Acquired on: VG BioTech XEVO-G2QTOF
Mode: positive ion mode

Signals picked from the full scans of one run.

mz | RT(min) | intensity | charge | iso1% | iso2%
255.227 | 9.83 | 2.4e2 | - | - | -
128.103 | 9.83 | 1.7e2 | - | - | -
153.130 | 9.83 | 1.4e2 | - | - | -
160.099 | 9.83 | 1.5e2 | - | - | -
128.108 | 9.83 | 1.1e2 | - | - | -
190.958 | 9.84 | 2.0e2 | - | - | -
165.980 | 9.84 | 1.3e2 | - | - | -
223.991 | 9.84 | 2.5e2 | - | - | -
188.958 | 9.84 | 1.4e2 | - | - | -
225.164 | 9.84 | 1.2e2 | - | - | -
111.521 | 9.85 | 4.1e2 | - | - | -
281.241 | 9.85 | 1.9e2 | - | - | -
158.964 | 9.85 | 1.4e2 | - | - | -
158.118 | 9.85 | 1.2e2 | - | - | -
115.962 | 9.85 | 1.1e2 | - | - | -
496.341 | 9.87 | 3.8e2 | - | - | -
186.981 | 9.87 | 3.1e2 | - | - | -
112.518 | 9.87 | 3.0e2 | - | - | -
160.096 | 9.87 | 2.2e2 | - | - | -
110.020 | 9.87 | 1.9e2 | - | - | -
102.033 | 9.87 | 1.3e2 | - | - | -
101.072 | 9.87 | 1.1e2 | - | - | -
156.988 | 9.88 | 1.6e2 | - | - | -
142.990 | 9.88 | 1.2e2 | - | - | -
251.140 | 9.88 | 1.1e2 | - | - | -
279.228 | 9.89 | 2.3e2 | - | - | -
153.127 | 9.89 | 1.8e2 | - | - | -
281.249 | 9.89 | 1.7e2 | - | - | -
111.521 | 9.90 | 4.4e2 | - | - | -
255.231 | 9.90 | 2.5e2 | - | - | -
94.045 | 9.90 | 1.4e2 | - | - | -
101.070 | 9.90 | 1.3e2 | - | - | -
158.985 | 9.90 | 1.1e2 | - | - | -
151.037 | 9.90 | 1.7e2 | - | - | -
190.956 | 9.91 | 2.0e2 | - | - | -
176.093 | 9.92 | 1.7e2 | - | - | -
158.116 | 9.92 | 1.2e2 | - | - | -
130.050 | 9.92 | 3.4e2 | - | - | -
163.042 | 9.92 | 4.1e2 | - | - | -
151.033 | 9.92 | 1.2e2 | - | - | -
91.504 | 9.93 | 2.7e2 | - | - | -
140.994 | 9.93 | 2.6e2 | - | - | -
113.100 | 9.93 | 1.4e2 | - | - | -
355.098 | 9.93 | 1.4e2 | - | - | -
223.994 | 9.93 | 1.1e2 | - | - | -
225.166 | 9.94 | 2.6e2 | - | - | -
188.959 | 9.94 | 1.5e2 | - | - | -
142.123 | 9.94 | 2.6e2 | - | - | -
283.258 | 9.94 | 1.9e2 | - | - | -
281.242 | 9.94 | 1.2e2 | - | - | -
90.508 | 9.95 | 2.6e2 | - | - | -
279.234 | 9.95 | 2.2e2 | - | - | -
255.226 | 9.95 | 1.8e2 | - | - | -
223.989 | 9.95 | 1.6e2 | - | - | -
186.985 | 9.95 | 1.9e2 | - | - | -
128.107 | 9.96 | 1.7e2 | - | - | -
130.047 | 9.96 | 1.8e2 | - | - | -
153.127 | 9.96 | 1.6e2 | - | - | -
132.530 | 9.96 | 1.2e2 | - | - | -
281.245 | 9.97 | 1.8e2 | - | - | -
190.961 | 9.97 | 1.5e2 | - | - | -
149.930 | 9.97 | 1.5e2 | - | - | -
449.109 | 9.97 | 1.4e2 | - | - | -
182.963 | 9.97 | 1.2e2 | - | - | -
241.217 | 9.97 | 2.2e2 | - | - | -
223.986 | 9.97 | 1.7e2 | - | - | -
381.083 | 9.97 | 1.5e2 | - | - | -
227.200 | 9.97 | 1.2e2 | - | - | -
141.983 | 9.98 | 2.3e2 | - | - | -
158.962 | 9.98 | 1.6e2 | - | - | -
279.228 | 9.98 | 2.3e2 | - | - | -
225.164 | 9.98 | 1.2e2 | - | - | -
225.192 | 9.99 | 1.8e2 | - | - | -
94.043 | 9.99 | 1.2e2 | - | - | -
85.077 | 9.99 | 1.2e2 | - | - | -
225.169 | 10.00 | 1.1e2 | - | - | -
112.521 | 10.00 | 2.5e2 | - | - | -
131.532 | 10.00 | 2.3e2 | - | - | -
160.983 | 10.00 | 2.0e2 | - | - | -
148.061 | 10.01 | 2.4e2 | - | - | -
255.228 | 10.01 | 2.2e2 | - | - | -
267.266 | 10.01 | 1.1e2 | - | - | -
186.981 | 10.02 | 3.0e2 | - | - | -
160.987 | 10.02 | 1.2e2 | - | - | -
223.991 | 10.02 | 2.5e2 | - | - | -
147.932 | 10.02 | 1.8e2 | - | - | -
188.954 | 10.02 | 1.3e2 | - | - | -
317.118 | 10.05 | 1.8e2 | - | - | -
182.963 | 10.05 | 1.5e2 | - | - | -
101.070 | 10.05 | 1.4e2 | - | - | -
286.907 | 10.05 | 1.4e2 | - | - | -
225.196 | 10.05 | 1.3e2 | - | - | -
240.160 | 10.06 | 1.2e2 | - | - | -
188.984 | 10.06 | 1.2e2 | - | - | -
148.059 | 10.06 | 2.4e2 | - | - | -
182.960 | 10.06 | 1.6e2 | - | - | -
142.990 | 10.07 | 1.4e2 | - | - | -
186.974 | 10.07 | 2.6e2 | - | - | -
280.164 | 10.07 | 1.2e2 | - | - | -
113.101 | 10.07 | 1.1e2 | - | - | -
91.503 | 10.08 | 3.4e2 | - | - | -
176.087 | 10.08 | 1.6e2 | - | - | -
156.995 | 10.08 | 1.3e2 | - | - | -
151.035 | 10.08 | 1.1e2 | - | - | -
131.531 | 10.08 | 2.0e2 | - | - | -
279.232 | 10.08 | 1.7e2 | - | - | -
140.997 | 10.08 | 1.6e2 | - | - | -
99.513 | 10.08 | 1.4e2 | - | - | -
317.115 | 10.08 | 2.0e2 | - | - | -
205.086 | 10.08 | 1.6e2 | - | - | -
205.090 | 10.09 | 1.8e2 | - | - | -
101.066 | 10.09 | 1.1e2 | - | - | -
142.123 | 10.09 | 3.1e2 | - | - | -
147.926 | 10.09 | 1.9e2 | - | - | -
171.151 | 10.09 | 1.8e2 | - | - | -
355.102 | 10.09 | 1.6e2 | - | - | -
283.264 | 10.10 | 3.0e2 | - | - | -
284.910 | 10.10 | 1.8e2 | - | - | -
449.110 | 10.10 | 1.7e2 | - | - | -
381.076 | 10.10 | 1.5e2 | - | - | -
91.503 | 10.11 | 1.9e2 | - | - | -
156.988 | 10.11 | 1.7e2 | - | - | -
190.959 | 10.11 | 1.5e2 | - | - | -
188.958 | 10.11 | 1.5e2 | - | - | -
279.162 | 10.11 | 2.4e2 | - | - | -
163.037 | 10.11 | 2.6e2 | - | - | -
113.099 | 10.11 | 1.1e2 | - | - | -
147.075 | 10.11 | 1.1e2 | - | - | -
176.091 | 10.12 | 2.2e2 | - | - | -
151.035 | 10.12 | 1.9e2 | - | - | -
240.162 | 10.12 | 2.4e2 | - | - | -
85.074 | 10.12 | 1.4e2 | - | - | -
101.070 | 10.12 | 1.2e2 | - | - | -
205.086 | 10.12 | 1.2e2 | - | - | -
251.139 | 10.13 | 1.5e2 | - | - | -
223.986 | 10.13 | 2.5e2 | - | - | -
281.250 | 10.13 | 1.8e2 | - | - | -
182.965 | 10.13 | 1.5e2 | - | - | -
279.157 | 10.13 | 1.2e2 | - | - | -
279.228 | 10.13 | 1.6e2 | - | - | -
132.529 | 10.13 | 1.5e2 | - | - | -
91.499 | 10.14 | 1.7e2 | - | - | -
283.258 | 10.14 | 3.3e2 | - | - | -
114.018 | 10.14 | 2.2e2 | - | - | -
449.102 | 10.15 | 1.6e2 | - | - | -
91.504 | 10.15 | 1.7e2 | - | - | -
113.016 | 10.15 | 3.0e2 | - | - | -
110.020 | 10.15 | 2.3e2 | - | - | -
355.099 | 10.16 | 1.5e2 | - | - | -
113.099 | 10.16 | 1.2e2 | - | - | -
255.230 | 10.16 | 1.6e2 | - | - | -
284.906 | 10.16 | 1.4e2 | - | - | -
128.106 | 10.17 | 2.4e2 | - | - | -
381.079 | 10.17 | 1.7e2 | - | - | -
186.988 | 10.17 | 1.4e2 | - | - | -
130.049 | 10.18 | 2.6e2 | - | - | -
149.025 | 10.18 | 2.5e2 | - | - | -
160.987 | 10.18 | 1.1e2 | - | - | -
113.016 | 10.18 | 4.3e2 | - | - | -
186.982 | 10.18 | 2.7e2 | - | - | -
160.981 | 10.18 | 1.2e2 | - | - | -
114.016 | 10.18 | 1.1e2 | - | - | -
449.108 | 10.19 | 2.0e2 | - | - | -
195.995 | 10.19 | 1.4e2 | - | - | -
251.139 | 10.19 | 1.1e2 | - | - | -
176.091 | 10.19 | 2.5e2 | - | - | -
284.917 | 10.19 | 1.5e2 | - | - | -
158.963 | 10.22 | 1.2e2 | - | - | -
648.221 | 10.22 | 1.1e2 | - | - | -
141.982 | 10.23 | 3.3e2 | - | - | -
355.102 | 10.23 | 1.4e2 | - | - | -
132.530 | 10.23 | 1.2e2 | - | - | -
353.087 | 10.23 | 1.2e2 | - | - | -
297.243 | 10.24 | 1.4e2 | - | - | -
140.995 | 10.24 | 2.7e2 | - | - | -
148.059 | 10.24 | 1.9e2 | - | - | -
142.123 | 10.24 | 3.8e2 | - | - | -
90.509 | 10.24 | 2.5e2 | - | - | -
113.101 | 10.24 | 1.8e2 | - | - | -
255.231 | 10.24 | 1.5e2 | - | - | -
240.161 | 10.24 | 1.5e2 | - | - | -
115.961 | 10.24 | 1.2e2 | - | - | -
188.956 | 10.25 | 1.5e2 | - | - | -
128.104 | 10.25 | 2.5e2 | - | - | -
101.072 | 10.25 | 2.3e2 | - | - | -
176.096 | 10.25 | 1.8e2 | - | - | -
158.117 | 10.25 | 1.6e2 | - | - | -
102.033 | 10.25 | 1.1e2 | - | - | -
140.994 | 10.26 | 1.8e2 | - | - | -
104.108 | 10.26 | 1.4e2 | - | - | -
381.072 | 10.26 | 1.3e2 | - | - | -
225.199 | 10.26 | 1.2e2 | - | - | -
184.980 | 10.26 | 4.2e2 | - | - | -
148.063 | 10.26 | 1.8e2 | - | - | -
284.268 | 10.26 | 1.2e2 | - | - | -
195.990 | 10.26 | 1.5e2 | - | - | -
178.991 | 10.26 | 1.3e2 | - | - | -
106.086 | 10.27 | 1.2e2 | - | - | -
163.035 | 10.27 | 3.8e2 | - | - | -
160.095 | 10.27 | 2.4e2 | - | - | -
101.069 | 10.27 | 1.6e2 | - | - | -
284.912 | 10.27 | 1.6e2 | - | - | -
190.953 | 10.27 | 1.1e2 | - | - | -
91.503 | 10.28 | 3.4e2 | - | - | -
223.989 | 10.28 | 3.4e2 | - | - | -
148.057 | 10.28 | 1.8e2 | - | - | -
227.201 | 10.28 | 1.1e2 | - | - | -
176.093 | 10.28 | 2.7e2 | - | - | -
381.080 | 10.28 | 2.4e2 | - | - | -
142.084 | 10.28 | 1.4e2 | - | - | -
143.957 | 10.28 | 1.1e2 | - | - | -
355.097 | 10.29 | 1.2e2 | - | - | -
147.930 | 10.29 | 1.8e2 | - | - | -
284.906 | 10.29 | 1.6e2 | - | - | -
143.981 | 10.29 | 1.2e2 | - | - | -
131.533 | 10.30 | 2.8e2 | - | - | -
110.018 | 10.30 | 2.0e2 | - | - | -
186.980 | 10.30 | 3.0e2 | - | - | -
321.219 | 10.30 | 1.5e2 | - | - | -
449.097 | 10.31 | 2.2e2 | - | - | -
149.020 | 10.31 | 1.1e2 | - | - | -
279.233 | 10.31 | 1.5e2 | - | - | -
190.957 | 10.31 | 1.3e2 | - | - | -
449.116 | 10.31 | 1.3e2 | - | - | -
188.955 | 10.32 | 2.1e2 | - | - | -
284.264 | 10.32 | 2.0e2 | - | - | -
284.910 | 10.32 | 2.0e2 | - | - | -
321.225 | 10.32 | 1.3e2 | - | - | -
281.251 | 10.32 | 1.2e2 | - | - | -
160.096 | 10.33 | 2.8e2 | - | - | -
140.997 | 10.33 | 2.1e2 | - | - | -
381.076 | 10.33 | 1.5e2 | - | - | -
148.060 | 10.34 | 2.5e2 | - | - | -
176.090 | 10.35 | 1.9e2 | - | - | -
279.234 | 10.35 | 1.7e2 | - | - | -
101.070 | 10.35 | 1.6e2 | - | - | -
188.958 | 10.35 | 1.5e2 | - | - | -
223.986 | 10.36 | 2.8e2 | - | - | -
281.244 | 10.36 | 2.1e2 | - | - | -
511.193 | 10.36 | 1.4e2 | - | - | -
190.957 | 10.36 | 1.4e2 | - | - | -
142.989 | 10.36 | 1.3e2 | - | - | -
182.966 | 10.36 | 1.3e2 | - | - | -
178.989 | 10.36 | 1.4e2 | - | - | -
140.107 | 10.36 | 1.2e2 | - | - | -
142.123 | 10.39 | 4.2e2 | - | - | -
160.099 | 10.39 | 2.9e2 | - | - | -
130.049 | 10.39 | 2.8e2 | - | - | -
94.045 | 10.39 | 2.4e2 | - | - | -
355.101 | 10.39 | 1.6e2 | - | - | -
284.918 | 10.39 | 1.5e2 | - | - | -
195.992 | 10.39 | 1.3e2 | - | - | -
102.034 | 10.40 | 1.2e2 | - | - | -
110.020 | 10.41 | 2.7e2 | - | - | -
109.523 | 10.41 | 1.2e2 | - | - | -
128.103 | 10.42 | 2.1e2 | - | - | -
149.931 | 10.42 | 1.5e2 | - | - | -
354.930 | 10.42 | 1.2e2 | - | - | -
186.983 | 10.42 | 3.2e2 | - | - | -
85.077 | 10.42 | 2.0e2 | - | - | -
160.101 | 10.42 | 1.8e2 | - | - | -
148.061 | 10.43 | 2.3e2 | - | - | -
156.988 | 10.43 | 1.5e2 | - | - | -
297.244 | 10.43 | 2.0e2 | - | - | -
186.988 | 10.44 | 1.6e2 | - | - | -
178.993 | 10.44 | 1.4e2 | - | - | -
284.912 | 10.44 | 1.9e2 | - | - | -
90.507 | 10.44 | 4.1e2 | - | - | -
182.962 | 10.44 | 2.2e2 | - | - | -
156.991 | 10.45 | 2.8e2 | - | - | -
449.106 | 10.45 | 2.4e2 | - | - | -
355.105 | 10.45 | 1.7e2 | - | - | -
160.982 | 10.45 | 1.2e2 | - | - | -
223.986 | 10.45 | 2.3e2 | - | - | -
255.232 | 10.45 | 1.6e2 | - | - | -
239.142 | 10.45 | 1.5e2 | - | - | -
281.249 | 10.46 | 2.1e2 | - | - | -
130.047 | 10.46 | 2.0e2 | - | - | -
301.215 | 10.46 | 4.1e2 | - | - | -
173.133 | 10.46 | 2.9e2 | - | - | -
255.210 | 10.46 | 3.3e2 | - | - | -
147.931 | 10.46 | 1.8e2 | - | - | -
284.265 | 10.46 | 1.6e2 | - | - | -
546.401 | 10.46 | 1.6e2 | - | - | -
112.518 | 10.47 | 4.2e2 | - | - | -
91.506 | 10.48 | 2.2e2 | - | - | -
140.995 | 10.48 | 2.0e2 | - | - | -
130.051 | 10.48 | 2.7e2 | - | - | -
449.112 | 10.48 | 2.1e2 | - | - | -
165.981 | 10.48 | 1.1e2 | - | - | -
101.071 | 10.48 | 1.5e2 | - | - | -
130.048 | 10.49 | 3.0e2 | - | - | -
465.172 | 10.49 | 1.1e2 | - | - | -
255.211 | 10.50 | 2.7e2 | - | - | -
188.958 | 10.50 | 2.1e2 | - | - | -
224.988 | 10.50 | 1.3e2 | - | - | -
355.106 | 10.50 | 1.2e2 | - | - | -
527.199 | 10.50 | 1.3e2 | - | - | -
449.100 | 10.50 | 1.7e2 | - | - | -
101.069 | 10.50 | 1.6e2 | - | - | -
255.225 | 10.50 | 1.6e2 | - | - | -
178.988 | 10.51 | 1.2e2 | - | - | -
112.517 | 10.52 | 2.2e2 | - | - | -
148.060 | 10.52 | 2.9e2 | - | - | -
91.499 | 10.52 | 1.6e2 | - | - | -
190.958 | 10.52 | 1.6e2 | - | - | -
173.136 | 10.52 | 1.2e2 | - | - | -
182.960 | 10.53 | 2.6e2 | - | - | -
160.984 | 10.53 | 1.7e2 | - | - | -
130.052 | 10.53 | 1.6e2 | - | - | -
149.929 | 10.53 | 1.4e2 | - | - | -
449.109 | 10.53 | 2.0e2 | - | - | -
224.163 | 10.54 | 2.2e2 | - | - | -
281.243 | 10.54 | 1.6e2 | - | - | -
284.916 | 10.54 | 1.6e2 | - | - | -
267.273 | 10.54 | 2.6e2 | - | - | -
255.231 | 10.57 | 1.8e2 | - | - | -
147.928 | 10.57 | 1.4e2 | - | - | -
354.098 | 10.57 | 1.1e2 | - | - | -
153.128 | 10.58 | 1.3e2 | - | - | -
186.980 | 10.58 | 4.1e2 | - | - | -
284.912 | 10.58 | 2.8e2 | - | - | -
140.997 | 10.58 | 2.2e2 | - | - | -
355.097 | 10.58 | 2.0e2 | - | - | -
113.101 | 10.58 | 1.4e2 | - | - | -
90.503 | 10.59 | 4.3e2 | - | - | -
353.083 | 10.59 | 1.3e2 | - | - | -
149.022 | 10.59 | 1.8e2 | - | - | -
101.072 | 10.59 | 1.6e2 | - | - | -
449.103 | 10.59 | 1.6e2 | - | - | -
171.142 | 10.59 | 1.1e2 | - | - | -
148.064 | 10.59 | 1.1e2 | - | - | -
115.965 | 10.60 | 1.1e2 | - | - | -
195.992 | 10.60 | 1.8e2 | - | - | -
110.023 | 10.60 | 1.2e2 | - | - | -
128.107 | 10.61 | 2.0e2 | - | - | -
297.241 | 10.61 | 1.5e2 | - | - | -
163.042 | 10.61 | 1.3e2 | - | - | -
165.988 | 10.62 | 1.2e2 | - | - | -
142.122 | 10.62 | 2.8e2 | - | - | -
267.269 | 10.62 | 1.9e2 | - | - | -
101.069 | 10.62 | 1.3e2 | - | - | -
185.991 | 10.62 | 1.1e2 | - | - | -
171.149 | 10.62 | 1.1e2 | - | - | -
284.917 | 10.63 | 1.3e2 | - | - | -
186.980 | 10.64 | 2.8e2 | - | - | -
141.000 | 10.64 | 2.1e2 | - | - | -
109.521 | 10.64 | 1.1e2 | - | - | -
91.500 | 10.64 | 1.7e2 | - | - | -
160.982 | 10.64 | 1.5e2 | - | - | -
188.958 | 10.64 | 1.4e2 | - | - | -
128.105 | 10.65 | 2.7e2 | - | - | -
160.096 | 10.65 | 1.6e2 | - | - | -
149.931 | 10.65 | 1.5e2 | - | - | -
284.271 | 10.65 | 1.3e2 | - | - | -
142.992 | 10.65 | 1.3e2 | - | - | -
286.909 | 10.65 | 1.4e2 | - | - | -
130.048 | 10.65 | 1.3e2 | - | - | -
91.506 | 10.66 | 2.6e2 | - | - | -
267.264 | 10.66 | 2.1e2 | - | - | -
284.264 | 10.66 | 2.0e2 | - | - | -
186.985 | 10.66 | 1.8e2 | - | - | -
223.989 | 10.66 | 3.5e2 | - | - | -
160.099 | 10.66 | 1.5e2 | - | - | -
156.987 | 10.67 | 1.6e2 | - | - | -
158.118 | 10.67 | 1.3e2 | - | - | -
178.989 | 10.67 | 1.2e2 | - | - | -
186.976 | 10.67 | 2.7e2 | - | - | -
182.959 | 10.67 | 1.2e2 | - | - | -
91.503 | 10.68 | 3.0e2 | - | - | -
267.276 | 10.68 | 1.2e2 | - | - | -
114.016 | 10.68 | 1.6e2 | - | - | -
130.052 | 10.68 | 1.2e2 | - | - | -
140.989 | 10.68 | 1.5e2 | - | - | -
99.513 | 10.69 | 1.1e2 | - | - | -
190.959 | 10.69 | 2.1e2 | - | - | -
143.960 | 10.69 | 1.2e2 | - | - | -
223.984 | 10.70 | 1.7e2 | - | - | -
85.077 | 10.70 | 1.2e2 | - | - | -
140.994 | 10.70 | 3.2e2 | - | - | -
153.126 | 10.70 | 1.8e2 | - | - | -
131.535 | 10.70 | 1.7e2 | - | - | -
124.086 | 10.71 | 1.2e2 | - | - | -
223.987 | 10.71 | 2.3e2 | - | - | -
101.070 | 10.71 | 2.3e2 | - | - | -
226.183 | 10.71 | 1.3e2 | - | - | -
186.979 | 10.74 | 4.0e2 | - | - | -
267.267 | 10.74 | 3.4e2 | - | - | -
110.020 | 10.74 | 3.1e2 | - | - | -
160.981 | 10.74 | 1.9e2 | - | - | -
130.159 | 10.74 | 1.1e2 | - | - | -
113.016 | 10.74 | 3.8e2 | - | - | -
112.519 | 10.74 | 3.5e2 | - | - | -
281.249 | 10.74 | 2.0e2 | - | - | -
182.963 | 10.74 | 1.6e2 | - | - | -
114.016 | 10.75 | 1.3e2 | - | - | -
132.529 | 10.75 | 1.6e2 | - | - | -
147.933 | 10.75 | 1.1e2 | - | - | -
131.532 | 10.76 | 3.1e2 | - | - | -
91.505 | 10.76 | 2.1e2 | - | - | -
